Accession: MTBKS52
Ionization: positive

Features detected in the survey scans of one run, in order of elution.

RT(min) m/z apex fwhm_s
15.60 142.992 3.3e1 10
15.60 672.633 2.6e1 5
15.60 313.268 2.6e1 4
15.60 665.658 2.0e1 3
15.61 589.545 3.0e1 5
15.61 674.634 2.1e1 3
15.61 597.608 2.1e1 5
15.62 604.569 4.7e1 3
15.62 526.541 3.4e1 6
15.62 541.552 1.8e1 9
15.62 675.645 1.7e1 4
15.62 480.447 1.6e1 3
15.62 710.646 1.6e1 5
15.62 401.284 1.5e1 5
15.62 124.964 1.3e1 4
15.63 524.511 5.7e1 22
15.63 592.581 5.4e1 6
15.63 616.576 4.1e1 4
15.63 548.508 3.8e1 7
15.63 522.503 3.7e1 7
15.63 146.980 3.3e1 8
15.63 525.503 2.6e1 6
15.63 182.194 2.5e1 4
15.63 110.018 2.0e1 8
15.63 583.584 1.7e1 4
15.64 650.651 4.2e1 11
15.64 595.580 3.2e1 7
15.64 521.477 1.7e1 4
15.64 718.717 1.6e1 4
15.64 540.546 4.6e1 15
15.64 407.330 4.4e1 5
15.64 605.568 3.6e1 4
15.64 520.485 2.9e1 14
15.64 453.773 2.7e1 7
15.64 408.339 2.4e1 8
15.64 673.640 2.2e1 5
15.65 510.490 3.9e1 5
15.65 593.583 3.0e1 8
15.65 617.417 1.7e1 6
15.65 518.473 1.5e1 4
15.66 554.554 4.8e1 8
15.66 662.655 3.5e1 5
15.66 678.691 2.4e1 6
15.66 651.643 2.2e1 4
15.66 391.292 1.1e1 4
15.66 101.968 1.0e1 7
15.66 471.357 9.0e0 3
15.67 568.576 5.0e1 4
15.67 604.584 4.0e1 3
15.67 598.615 2.3e1 4
15.67 101.509 2.2e1 13
15.67 862.484 1.9e1 6
15.67 440.340 8.8e0 6
15.68 538.537 5.2e1 3
15.68 508.481 3.0e1 4
15.68 165.990 2.5e1 6
15.68 561.500 2.1e1 11
15.68 535.500 2.1e1 9
15.68 136.022 1.8e1 10
15.68 761.567 8.1e0 5
15.69 602.557 4.3e1 6
15.69 658.626 3.6e1 5
15.69 577.544 3.1e1 14
15.69 558.491 2.4e1 3
15.69 675.672 1.7e1 7
15.69 548.519 4.6e1 6
15.69 581.577 3.4e1 12
15.69 646.622 3.1e1 7
15.69 927.229 2.7e1 4
15.69 537.517 2.6e1 10
15.70 690.689 2.5e1 8
15.70 549.510 2.5e1 6
15.70 617.569 1.9e1 7
15.70 663.654 1.9e1 3
15.71 554.566 4.8e1 9
15.71 605.575 3.1e1 5
15.71 656.599 2.9e1 8
15.71 429.409 2.8e1 4
15.71 678.674 2.5e1 4
15.71 629.575 2.0e1 7
15.71 612.524 1.9e1 5
15.71 102.126 1.7e1 12
15.72 649.632 2.7e1 11
15.72 484.473 2.2e1 3
15.72 587.539 2.1e1 2
15.72 856.506 1.9e1 7
15.72 696.633 1.7e1 5
15.73 588.537 3.8e1 4
15.73 245.887 3.2e1 9
15.73 584.596 2.3e1 8
15.73 673.627 1.9e1 4
15.73 140.959 1.1e1 7
15.74 548.508 4.5e1 7
15.74 567.564 3.7e1 22
15.74 635.625 2.9e1 6
15.74 642.577 2.8e1 6
15.74 559.490 1.7e1 5
15.74 732.755 1.3e1 4
15.75 676.663 3.6e1 16
15.75 591.557 3.2e1 5
